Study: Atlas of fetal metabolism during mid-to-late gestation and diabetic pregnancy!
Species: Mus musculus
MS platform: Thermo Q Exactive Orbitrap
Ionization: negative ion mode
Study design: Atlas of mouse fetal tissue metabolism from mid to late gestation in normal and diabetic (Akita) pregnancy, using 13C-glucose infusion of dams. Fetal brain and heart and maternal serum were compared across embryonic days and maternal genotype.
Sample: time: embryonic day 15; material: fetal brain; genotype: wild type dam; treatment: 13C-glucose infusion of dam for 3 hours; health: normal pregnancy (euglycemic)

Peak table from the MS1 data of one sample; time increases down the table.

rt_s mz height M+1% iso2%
576 506.2871 5.8e4 - -
576 583.9637 5.8e4 - -
576 528.4573 5.7e4 - -
576 532.9731 5.5e4 33 -
576 372.0342 5.3e4 - -
576 323.0274 5.2e4 - -
576 180.5204 4.6e4 - -
576 465.4740 4.4e4 - -
576 392.9018 3.8e4 - -
576 406.0307 3.8e4 - -
576 126.4975 3.5e4 - -
576 424.9756 3.0e4 - -
576 365.0591 2.8e4 - -
576 272.4796 2.3e4 - -
576 249.1486 2.2e4 - -
576 195.9512 2.2e4 - -
576 565.9137 2.1e4 - -
576 442.9730 1.9e4 - -
579 318.9993 1.8e5 - -
579 254.9902 1.2e5 - -
579 264.0385 1.2e5 - -
579 135.0232 6.3e4 - -
579 175.0346 5.9e4 - -
579 135.0441 5.8e4 - -
579 480.9691 5.7e4 - -
579 766.0158 5.6e4 - -
579 524.9592 5.0e4 - -
579 505.8613 4.5e4 - -
579 135.0488 4.3e4 - -
579 781.4547 3.9e4 - -
579 158.9952 3.8e4 - -
579 535.9455 3.5e4 - -
579 748.0530 3.2e4 - -
579 308.9771 3.1e4 - -
579 176.0380 3.0e4 - -
579 458.0270 2.7e4 - -
579 584.9352 2.4e4 - -
579 200.0019 2.1e4 - -
579 220.1458 1.7e4 - -
579 561.9434 1.6e4 - -
582 356.9981 2.1e5 20 20
582 263.0347 1.4e5 - -
582 467.0425 1.0e5 28 -
582 742.0659 8.4e4 32 -
582 313.0337 8.3e4 - -
582 135.0122 7.6e4 - -
582 373.0987 5.1e4 - -
582 363.0186 5.1e4 - -
582 317.0979 4.6e4 - -
582 310.9874 3.9e4 - -
582 295.0231 3.5e4 - -
582 312.4627 3.3e4 - -
582 182.9450 3.3e4 - -
582 770.0266 2.7e4 - -
582 260.1240 2.0e4 - -
582 542.9260 1.8e4 - -
585 549.9356 7.6e4 - -
585 135.0102 6.8e4 - -
585 393.0063 6.6e4 - -
585 388.9643 5.5e4 - -
585 349.0526 3.5e4 - -
589 316.0330 2.6e5 - -
589 274.1400 8.3e4 - -
589 407.0518 6.7e4 - -
589 339.0350 5.7e4 - -
589 647.9131 4.9e4 - -
589 184.9665 4.6e4 - -
589 252.9233 2.7e4 - -
592 511.1029 2.3e5 20 -
592 563.1108 1.2e5 39 -
592 303.0251 5.7e4 - -
592 118.9970 5.5e4 - -
592 479.0358 4.1e4 - -
592 618.1071 3.7e4 - -
592 475.0851 3.7e4 - -
592 263.0410 3.1e4 - -
592 810.0772 3.0e4 - -
592 262.9619 3.0e4 - -
592 149.0075 2.3e4 - -
592 145.0127 2.1e4 - -
592 254.0330 1.6e4 - -
592 244.0451 1.5e4 - -
595 130.0312 2.5e5 - -
595 461.0254 2.4e5 - -
595 325.0639 2.2e5 10 -
595 443.0148 1.3e5 - -
595 492.0843 1.1e5 - -
595 187.9942 1.1e5 - -
595 423.0408 8.2e4 - -
595 495.1086 7.4e4 - -
595 288.0827 6.5e4 - -
595 513.1204 3.5e4 - -
595 200.0549 2.7e4 - -
595 130.5330 2.6e4 - -
595 121.5180 2.6e4 - -
595 521.0183 2.5e4 - -
595 444.1007 2.2e4 - -
595 194.9047 2.2e4 - -
595 75.7707 2.1e4 - -
595 282.9614 2.0e4 - -
595 108.0364 1.9e4 - -
595 198.9165 1.5e4 - -
595 201.9465 1.5e4 - -
598 330.0218 1.6e5 - -
598 516.0850 9.5e4 - -
598 168.9797 8.2e4 - -
598 184.9667 4.4e4 - -
598 322.0431 1.7e4 - -
598 116.9270 1.7e4 - -
598 74.0233 1.6e4 - -
602 338.0650 6.5e4 - -
602 195.0066 3.3e4 - -
602 618.5367 2.7e4 - -
602 258.0374 2.2e4 - -
602 237.0905 1.5e4 - -
605 731.1002 1.3e5 24 -
605 298.0235 9.0e4 - -
605 569.5495 8.6e4 53 -
605 271.0563 7.5e4 - -
605 655.1075 7.4e4 - -
605 610.9692 7.3e4 82 -
605 184.9520 3.0e4 - -
605 157.0491 2.8e4 - -
605 753.0819 2.8e4 - -
605 140.0701 2.6e4 - -
605 105.9344 2.2e4 - -
605 580.5400 2.2e4 - -
605 331.0704 1.9e4 - -
605 185.0803 1.8e4 - -
605 246.0245 1.8e4 - -
608 165.0390 2.6e5 6 -
608 182.9346 1.2e5 - -
608 917.2173 1.2e5 72 -
608 182.9875 1.0e5 - -
608 182.9550 9.3e4 - -
608 182.8952 8.6e4 - -
608 333.0272 7.8e4 40 -
608 649.0957 6.7e4 - -
608 380.0138 6.2e4 - -
608 318.0929 6.2e4 - -
608 306.5731 5.7e4 - -
608 152.7869 4.5e4 - -
608 334.0250 3.6e4 - -
608 203.0422 3.5e4 - -
608 393.0782 3.3e4 - -
608 630.1165 3.3e4 - -
608 304.0601 3.2e4 - -
608 639.1020 3.2e4 - -
608 184.0600 3.1e4 - -
608 152.5331 2.9e4 - -
608 623.1239 2.8e4 - -
608 640.1030 2.7e4 - -
608 651.0942 2.6e4 - -
608 200.9849 2.5e4 - -
608 977.1957 2.4e4 128 -
608 671.0550 2.2e4 - -
608 78.7923 1.5e4 - -
611 356.3860 1.2e5 38 -
611 254.9808 7.3e4 - -
611 928.2090 6.1e4 74 -
611 293.5331 4.9e4 - -
611 822.2299 4.2e4 - -
611 966.2055 4.0e4 72 -
611 205.0340 3.4e4 - -
611 320.0610 3.4e4 - -
611 248.0225 2.6e4 - -
611 747.0696 1.8e4 - -
611 853.2081 1.5e4 - -
615 210.9710 2.5e5 - -
615 588.0726 1.9e5 25 -
615 744.0812 1.0e5 30 -
615 175.9972 1.0e5 - -
615 371.5368 8.4e4 31 -
615 270.9382 6.5e4 - -
615 554.1208 5.5e4 - -
615 267.0378 4.7e4 - -
615 132.9935 3.2e4 - -
615 281.0141 2.7e4 - -
615 267.2885 2.5e4 - -
615 88.9771 2.2e4 - -
615 223.0086 1.9e4 - -
615 682.1096 1.9e4 - -
615 348.9149 1.8e4 - -
615 656.1084 1.8e4 - -
615 307.1501 1.7e4 - -
615 671.1177 1.6e4 - -
615 96.9429 1.5e4 - -
615 281.2477 1.5e4 - -
618 288.9488 1.7e5 - -
618 610.1108 1.6e5 - -
618 262.9524 1.5e5 - -
618 714.2418 1.2e5 26 -
618 182.9904 1.0e5 - -
618 201.1345 1.0e5 - -
618 182.9548 9.1e4 - -
618 94.9915 6.4e4 - -
618 209.9747 6.4e4 - -
618 287.9523 4.6e4 - -
618 304.0777 4.6e4 - -
618 300.0384 4.5e4 - -
